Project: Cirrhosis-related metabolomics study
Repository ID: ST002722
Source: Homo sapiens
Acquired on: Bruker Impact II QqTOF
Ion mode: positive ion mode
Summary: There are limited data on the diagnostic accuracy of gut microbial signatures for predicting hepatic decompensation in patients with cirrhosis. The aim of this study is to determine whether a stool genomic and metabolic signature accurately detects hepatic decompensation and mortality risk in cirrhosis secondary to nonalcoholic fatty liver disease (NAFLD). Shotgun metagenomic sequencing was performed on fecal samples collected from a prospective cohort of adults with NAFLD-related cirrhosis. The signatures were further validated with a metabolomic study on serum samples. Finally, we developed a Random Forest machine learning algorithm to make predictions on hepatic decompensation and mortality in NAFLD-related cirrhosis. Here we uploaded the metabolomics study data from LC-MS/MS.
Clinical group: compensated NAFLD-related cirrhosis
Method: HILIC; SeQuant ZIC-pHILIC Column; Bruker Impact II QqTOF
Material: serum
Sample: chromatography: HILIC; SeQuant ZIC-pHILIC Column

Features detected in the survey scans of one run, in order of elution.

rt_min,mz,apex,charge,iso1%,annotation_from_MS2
2.27,434.276,5.1e3,-,-,
2.27,239.164,3.9e3,-,-,
2.27,766.528,3.8e3,1,60,
2.27,715.496,3.6e3,1,62,
2.27,606.409,3.6e3,-,-,
2.27,480.280,3.5e3,-,-,
2.27,730.505,3.1e3,-,-,
2.27,817.566,2.9e3,-,-,
2.27,657.456,2.6e3,-,-,
2.31,386.275,1.4e4,1,21,C17H40NO8+
2.31,237.170,1.4e4,-,-,
2.31,189.113,1.3e4,-,-,
2.31,342.249,1.3e4,1,20,C15H36NO7+
2.31,281.196,1.3e4,-,-,
2.31,430.301,1.2e4,1,29,
2.31,125.097,1.2e4,-,-,
2.31,325.222,7.6e3,-,-,
2.31,518.353,6.3e3,-,-,
2.31,278.197,5.3e3,-,-,
2.31,214.181,3.9e3,-,-,
2.31,298.223,3.8e3,-,-,C13H32NO6+
2.31,403.233,3.6e3,-,-,
2.36,261.170,4.3e4,1,17,C13H25O5+
2.36,243.159,2.0e4,1,18,
2.36,171.102,1.9e4,1,11,C9H15O3+
2.36,416.285,8.0e3,-,-,C18H42NO9+
2.36,273.170,5.6e3,-,-,
2.36,406.245,5.0e3,-,-,
2.36,460.312,4.9e3,-,-,
2.36,173.118,4.7e3,-,-,
2.36,420.260,4.6e3,-,-,
2.36,618.413,4.2e3,-,-,
2.36,574.383,4.1e3,-,-,
2.36,97.101,3.9e3,-,-,
2.36,486.329,3.4e3,-,-,
2.36,701.485,3.2e3,-,-,
2.36,504.338,3.1e3,-,-,
2.36,547.220,2.8e3,-,-,
2.36,442.303,2.7e3,-,-,
2.36,750.485,2.6e3,-,-,
2.36,745.516,2.5e3,-,-,
2.42,247.154,2.6e5,1,13,C12H23O5+
2.42,229.144,2.3e5,1,13,C12H21O4+
2.42,264.181,2.2e4,1,12,
2.42,267.180,2.0e4,1,18,
2.42,328.233,1.2e4,1,35,C14H34NO7+
2.42,372.259,1.1e4,-,-,C16H38NO8+
2.42,193.144,1.0e4,-,-,
2.42,311.206,6.6e3,-,-,C14H31O7+
2.42,392.229,5.4e3,-,-,
2.42,389.218,4.4e3,-,-,
2.42,155.107,3.5e3,-,-,
2.42,117.091,3.2e3,-,-,
2.42,375.202,3.0e3,-,-,
2.47,223.154,1.9e4,-,-,C10H23O5+
2.47,904.592,7.6e3,1,47,PI 38:4; C47H83O13P [M+NH4]+
2.47,227.128,6.5e3,-,-,
2.47,284.207,5.0e3,-,-,
2.47,516.340,4.7e3,-,-,
2.47,852.564,3.4e3,1,46,
2.47,604.394,3.4e3,-,-,
2.47,402.269,3.3e3,-,-,
2.47,211.133,2.5e3,-,-,
2.52,215.128,4.6e4,1,11,C11H19O4+
2.52,197.117,5.2e3,-,-,
2.52,358.244,5.2e3,-,-,C15H36NO8+
2.52,232.191,4.7e3,-,-,
2.52,310.186,4.5e3,-,-,C13H28NO7+
2.52,315.217,4.3e3,-,-,
2.52,502.324,3.8e3,-,-,
2.52,546.349,3.4e3,-,-,
2.52,378.213,2.6e3,-,-,
2.57,233.138,8.4e4,1,13,C11H21O5+
2.57,461.275,2.5e4,1,28,
2.57,443.264,1.5e4,1,36,
2.57,250.165,1.0e4,-,-,
2.57,129.055,6.6e3,-,-,
2.57,314.217,6.2e3,-,-,
2.57,458.296,4.6e3,-,-,
2.57,414.269,4.3e3,-,-,C18H40NO9+
2.57,147.066,4.2e3,-,-,
2.57,564.362,3.2e3,-,-,
2.57,370.243,3.0e3,-,-,
2.57,213.112,2.6e3,-,-,
2.57,608.383,2.6e3,-,-,
2.62,253.165,1.4e4,-,-,
2.62,447.260,1.1e4,1,25,
2.62,245.138,6.8e3,-,-,C12H21O5+
2.62,415.232,6.5e3,1,34,
2.62,429.249,5.9e3,-,-,C22H37O8+
2.62,400.254,5.0e3,-,-,
2.62,476.306,4.4e3,-,-,
2.62,432.280,4.4e3,-,-,
2.62,356.228,3.3e3,-,-,
2.62,488.307,2.8e3,-,-,
2.62,103.076,2.5e3,-,-,
2.67,201.113,4.0e4,1,13,C10H17O4+
2.67,209.139,1.7e4,1,13,
2.67,433.243,1.3e4,1,29,
2.67,179.128,9.0e3,-,-,
2.67,423.170,8.6e3,1,26,
2.67,301.202,7.2e3,-,-,
2.67,216.160,6.6e3,-,-,C11H22NO3+
2.67,157.087,6.5e3,-,-,C8H13O3+
2.67,422.238,5.9e3,-,-,
2.67,442.162,4.9e3,-,-,
2.67,388.254,4.9e3,-,-,
2.67,665.246,4.7e3,1,45,
2.67,139.076,4.6e3,-,-,
2.67,195.088,4.3e3,-,-,
2.67,450.270,3.7e3,-,-,
2.67,319.212,3.7e3,-,-,C16H31O6+
2.72,219.123,4.0e4,1,12,C10H19O5+
2.72,283.175,8.6e3,-,-,
2.72,344.228,8.5e3,-,-,C14H30O8 [M+NH4]+
2.72,437.149,7.5e3,1,32,C22H22ClN6O2+
2.72,105.091,7.4e3,-,-,
2.72,405.213,3.8e3,-,-,
2.72,143.071,3.7e3,-,-,
2.72,419.228,3.7e3,-,-,
2.72,236.149,3.7e3,-,-,
2.72,361.222,3.1e3,-,-,C18H33O7+
2.72,198.149,3.0e3,-,-,
2.72,471.177,2.9e3,-,-,
2.72,115.039,2.9e3,-,-,
2.77,287.185,1.4e4,-,-,
2.77,300.202,1.1e4,-,-,C12H26O7 [M+NH4]+
2.77,244.191,1.0e4,-,-,C13H26NO3+
2.77,226.181,1.0e4,-,-,
2.77,305.196,6.6e3,-,-,C15H29O6+
2.77,269.175,5.2e3,-,-,
2.82,187.097,3.0e5,1,11,C9H15O4+
2.82,169.086,1.1e5,1,11,C9H13O3+
2.82,204.123,5.9e4,1,13,C9H18NO4+
2.82,123.081,5.7e4,1,9,C8H11O+
2.82,151.076,5.1e4,1,10,C9H11O2+
2.82,239.149,3.3e4,1,11,
2.82,183.102,2.0e4,1,18,
2.82,141.091,1.1e4,-,-,C8H13O2+
2.82,95.085,8.8e3,-,-,
2.82,105.070,4.3e3,-,-,
2.82,125.060,2.8e3,-,-,
2.87,291.180,7.4e4,1,16,C14H27O6+
2.87,255.159,4.4e4,-,-,
2.87,205.107,7.5e3,-,-,C9H17O5+
2.92,273.169,1.7e5,1,16,C14H25O5+
2.92,308.207,1.5e4,-,-,
2.92,271.155,1.1e4,1,15,
2.92,289.165,8.2e3,-,-,
2.92,598.380,7.9e3,-,-,
2.92,185.081,2.6e3,-,-,
2.92,331.128,2.5e3,-,-,
2.97,195.123,1.2e5,1,9,
2.97,165.112,1.0e4,-,-,
2.97,133.087,5.8e3,-,-,
2.97,89.060,5.3e3,-,-,
2.97,212.150,4.6e3,-,-,
2.97,177.112,2.5e3,-,-,
3.02,259.154,2.9e4,1,15,C13H23O5+
3.02,277.165,1.0e4,-,-,C13H25O6+
3.02,184.134,9.0e3,-,-,C10H18NO2+
3.02,202.144,6.6e3,-,-,C10H20NO3+
3.02,158.118,4.7e3,-,-,
3.02,127.076,2.6e3,-,-,
3.07,173.081,3.2e4,1,9,
3.07,114.092,2.6e4,1,9,
3.07,155.071,1.1e4,-,-,C8H11O3+
3.07,241.144,8.4e3,-,-,
3.07,137.060,5.5e3,-,-,
3.12,198.149,4.4e3,-,-,
3.12,132.102,2.8e3,-,-,
3.16,144.102,3.7e3,-,-,
3.21,227.128,4.8e4,1,15,
3.21,245.138,4.6e4,1,14,C12H21O5+
3.21,263.149,1.3e4,1,17,C12H23O6+
3.21,243.123,6.4e3,-,-,
3.21,280.175,3.1e3,-,-,
3.21,225.113,2.7e3,-,-,
3.41,185.129,1.4e5,1,10,
3.41,151.097,4.9e4,1,6,
3.41,126.092,1.3e4,1,10,C7H12NO+
3.41,125.108,7.1e3,-,-,
3.41,89.060,6.5e3,-,-,
3.41,168.124,5.0e3,-,-,
3.41,143.118,4.4e3,-,-,
3.46,439.164,2.1e4,1,26,
3.46,333.145,3.8e3,-,-,
3.46,79.021,3.5e3,-,-,
3.56,100.076,6.9e3,-,-,
3.56,178.090,2.5e3,-,-,
3.61,190.108,4.1e3,-,-,C8H16NO4+
3.61,170.118,3.3e3,-,-,C9H16NO2+
3.65,171.102,5.2e3,1,18,
3.65,153.092,5.1e3,-,-,C9H13O2+
3.65,633.255,2.7e3,1,40,
3.70,114.067,5.5e3,-,-,
3.70,159.066,4.8e3,-,-,
3.70,176.092,3.6e3,-,-,
3.80,271.165,3.3e3,-,-,C13H23N2O4+
3.95,195.102,3.7e3,-,-,
3.99,213.112,1.2e4,1,15,
3.99,257.149,6.0e3,-,-,C12H21N2O4+
4.04,199.097,1.4e4,1,14,C10H15O4+
4.04,231.123,1.2e4,1,15,
4.04,118.087,4.2e3,-,-,
4.04,188.129,2.5e3,-,-,
4.09,181.072,9.5e4,1,10,
4.09,217.107,1.3e4,1,14,
4.09,234.134,4.3e3,-,-,C10H20NO5+
4.09,361.137,2.5e3,-,-,
4.14,459.259,2.9e3,1,31,
4.19,133.053,4.4e3,-,-,
4.24,134.061,3.0e4,1,10,
4.24,243.134,7.5e3,-,-,C11H19N2O4+
4.24,151.087,7.1e3,-,-,
4.29,758.570,1.4e4,1,53,PC 34:2; C42H80NO8P [M+H]+
4.29,155.082,1.3e4,1,10,
4.29,128.071,6.3e3,-,-,
4.29,782.567,4.4e3,-,-,
4.29,784.584,4.2e3,1,45,
4.29,806.566,3.3e3,-,-,
4.29,786.600,3.2e3,1,56,
4.34,703.575,1.8e4,1,48,
4.34,701.559,6.5e3,1,51,
4.34,675.543,5.9e3,1,41,SM 32:1;O2; C37H75N2O6P [M+H]+
4.39,160.097,8.6e3,-,-,C7H14NO3+
4.39,96.045,2.9e3,-,-,
4.39,570.354,2.8e3,-,-,
4.44,524.371,7.3e4,1,27,LPC 18:0; C26H54NO7P [M+H]+
4.44,522.355,6.2e4,1,28,
4.44,544.340,2.0e4,1,35,
4.44,150.059,1.3e4,-,-,C5H12NO2S+
4.44,546.355,1.1e4,1,33,
4.44,568.340,7.5e3,1,38,C30H51NO7P+
4.44,510.356,5.3e3,1,27,
4.49,520.340,9.4e4,1,29,LPC 18:2; C26H50NO7P [M+H]+
4.49,991.671,2.9e4,1,50,C48H101N2O14P2+
4.49,136.040,3.6e3,-,-,
4.49,518.325,2.6e3,1,35,
4.54,496.340,2.6e5,1,26,
4.59,494.325,9.0e3,1,27,
4.64,437.149,1.5e4,1,28,Losartan carboxylic acid; C22H21ClN6O2 [M+H]+
4.64,123.056,7.4e3,-,-,
4.78,189.113,4.8e3,1,16,
4.82,203.092,3.6e4,1,12,
4.82,185.081,2.9e4,1,12,C9H13O4+
4.82,220.118,1.6e4,1,11,C9H18NO5+
4.82,167.071,4.3e3,1,19,
4.82,171.102,4.2e3,-,-,
4.87,149.060,4.1e3,-,-,
4.87,633.256,3.6e3,1,40,
4.87,121.065,3.2e3,-,-,
4.97,223.118,2.8e3,-,-,
5.02,153.066,2.5e4,1,9,C7H8N2O2 [M+H]+
5.07,155.107,1.1e4,-,-,
5.07,137.097,5.4e3,-,-,
5.07,271.165,3.1e3,-,-,C13H23N2O4+
5.11,173.117,7.9e3,-,-,
5.11,191.128,5.4e3,-,-,C9H19O4+
5.26,257.150,1.2e4,1,14,C12H21N2O4+
5.31,180.066,1.3e4,1,17,C9H10NO3+
5.31,176.074,1.2e4,1,11,
5.31,209.048,1.0e4,-,-,C7H13O5S+
5.31,105.034,8.6e3,-,-,
5.31,190.051,2.9e3,-,-,
5.41,245.150,4.2e3,-,-,
5.41,453.144,3.3e3,1,31,
5.41,226.107,2.6e3,-,-,C11H16NO4+
5.46,243.134,3.1e4,1,15,C11H19N2O4+
5.46,782.568,8.2e3,1,53,
5.46,786.599,6.9e3,1,55,PC 36:2; C44H84NO8P [M+H]+
5.46,806.567,4.3e3,1,69,
5.46,281.113,2.9e3,-,-,C13H17N2O5+
5.46,808.581,2.9e3,-,-,
5.51,758.569,2.7e4,1,54,PC 34:2; C42H80NO8P [M+H]+
5.51,784.583,7.8e3,1,56,
5.51,209.102,3.8e3,-,-,
5.51,810.600,2.9e3,1,60,C46H84NO8P [M+H]+
5.56,703.574,3.0e4,1,43,
5.56,146.082,1.1e4,-,-,4-acetamidobutanoate; C6H11NO3 [M+H]+
5.56,701.559,1.1e4,1,51,
5.56,675.544,8.1e3,1,42,SM 32:1;O2; C37H75N2O6P [M+H]+
5.56,689.560,3.2e3,-,-,
5.56,128.071,2.8e3,-,-,
5.61,265.119,3.0e4,-,-,Phenylacetylglutamine; C13H16N2O4 [M+H]+
5.61,130.050,5.5e3,-,-,
5.66,496.340,5.9e5,1,26,
5.66,520.340,1.5e5,1,26,LPC 18:2; C26H50NO7P [M+H]+
5.66,524.371,8.0e4,1,30,LPC 18:0; C26H54NO7P [M+H]+
5.66,522.355,7.9e4,1,28,
5.66,991.671,6.4e4,1,58,
5.66,544.340,1.9e4,1,35,
5.66,494.324,1.8e4,1,34,
5.66,546.355,1.0e4,1,32,LPC 20:3; C28H52NO7P [M+H]+
5.66,510.356,8.5e3,1,26,
5.66,568.341,6.0e3,1,30,LPC 22:6; C30H50NO7P [M+H]+
5.66,518.324,4.8e3,1,31,
5.66,977.657,3.5e3,1,52,
5.71,478.294,2.1e4,1,29,
5.71,482.325,1.1e4,1,31,
5.71,502.294,1.0e4,-,-,
5.71,468.309,1.0e4,1,33,LPC 14:0; C22H46NO7P [M+H]+
5.71,480.307,6.5e3,1,33,
5.71,973.623,6.2e3,1,65,
5.71,526.293,6.2e3,-,-,
5.71,482.360,3.1e3,-,-,
5.76,454.293,8.9e3,1,25,LPE 16:0; C21H44NO7P [M+H]+
5.76,512.336,6.7e3,1,25,
5.76,100.076,5.4e3,-,-,
5.76,73.065,2.9e3,-,-,
5.90,646.416,3.7e3,1,43,
6.02,220.119,2.9e3,-,-,
6.07,643.380,2.6e3,-,-,
6.16,132.066,3.4e3,-,-,
6.39,151.062,2.5e3,-,-,
6.45,120.066,6.3e3,1,7,
6.45,163.061,3.4e3,-,-,
6.69,240.102,4.1e3,1,19,
6.88,162.059,6.7e3,-,-,
6.91,181.054,9.9e3,1,9,
7.00,114.067,2.7e3,-,-,
7.01,113.035,1.2e4,-,-,
7.01,245.077,2.9e3,-,-,
7.10,137.046,2.2e5,1,6,
7.10,273.084,3.0e3,-,-,
7.18,121.073,2.3e4,-,-,
7.26,247.144,1.2e4,1,17,C14H19N2O2+
7.29,153.042,5.6e3,-,-,
7.29,188.072,3.0e3,-,-,
7.29,199.084,3.0e3,-,-,
7.42,118.050,2.5e3,-,-,
7.61,148.043,1.1e4,-,-,
7.61,142.087,3.2e3,-,-,
7.66,130.050,4.0e4,1,5,C5H8NO3+
7.66,84.044,3.0e3,-,-,
7.71,137.046,1.2e5,1,6,
7.71,269.088,1.9e4,1,12,
7.71,537.170,1.7e4,1,26,C20H25N8O10+
7.71,178.087,4.8e3,-,-,
7.74,158.118,2.3e4,1,10,
7.83,132.103,9.9e3,1,10,C6H14NO2+
7.97,144.102,1.0e6,1,7,
7.97,287.196,6.4e4,1,16,
7.98,864.409,2.2e4,1,48,
8.02,432.709,8.5e3,2,47,
8.03,130.087,3.5e4,1,7,C6H12NO2+
8.08,261.181,3.3e4,1,13,C12H25N2O4+
8.18,118.087,1.2e6,1,6,
8.18,235.165,1.2e5,1,13,C10H23N2O4+
8.18,182.103,1.9e4,1,8,
8.18,352.244,2.9e3,-,-,
8.25,245.076,5.6e3,1,14,C9H13N2O6+
8.25,209.056,2.9e3,-,-,
8.34,84.081,4.9e3,-,-,
8.35,130.087,4.1e4,1,9,C6H12NO2+
8.35,317.207,4.6e3,1,23,C15H29N2O5+
8.64,160.097,3.2e4,1,9,
8.65,138.056,5.6e4,1,9,C7H8NO2+
8.65,148.097,4.5e3,-,-,
8.73,146.082,3.3e4,1,8,C6H12NO3+
8.73,104.071,2.2e4,-,-,
8.73,152.057,9.5e3,-,-,
8.73,284.098,4.6e3,-,-,
8.83,156.078,6.3e3,1,9,
8.86,168.069,2.6e3,-,-,
8.96,166.087,3.0e5,1,10,C9H12NO2+
8.96,120.081,1.7e5,1,9,C8H10N+
8.96,162.113,2.4e4,1,9,
8.96,149.060,8.0e3,1,11,
8.96,229.155,7.5e3,1,19,
8.96,131.050,4.4e3,-,-,
8.96,103.054,4.4e3,-,-,
9.01,781.326,2.8e3,1,57,
9.06,116.071,1.5e6,1,6,C5H10NO2+
9.06,70.065,9.1e4,1,4,
9.06,212.095,5.3e4,1,10,C7H18NO4S+
9.06,231.134,1.1e4,-,-,C10H19N2O4+
9.06,327.158,9.2e3,1,15,
9.06,138.054,4.9e3,-,-,
9.06,838.857,4.2e3,2,82,
9.06,921.428,3.9e3,1,49,
9.11,813.849,1.5e4,2,99,
9.11,756.317,6.5e3,1,40,
9.16,781.826,2.5e3,2,64,
9.20,148.098,2.2e4,1,8,C6H14NO3+
9.20,698.786,2.0e4,2,69,
9.20,707.300,1.5e4,2,75,
9.20,525.742,6.2e3,2,41,
9.20,74.023,5.5e3,-,-,
9.25,281.113,2.7e3,-,-,
9.30,150.059,1.5e5,1,6,
9.30,130.087,3.8e4,1,8,
9.30,133.032,3.5e4,1,7,
9.30,104.053,2.7e4,-,-,
9.30,119.017,2.4e4,-,-,
9.30,764.333,8.2e3,2,73,
9.30,830.383,6.7e3,2,60,
9.30,136.043,6.1e3,-,-,
9.30,782.568,5.3e3,1,50,
9.30,102.055,2.9e3,-,-,
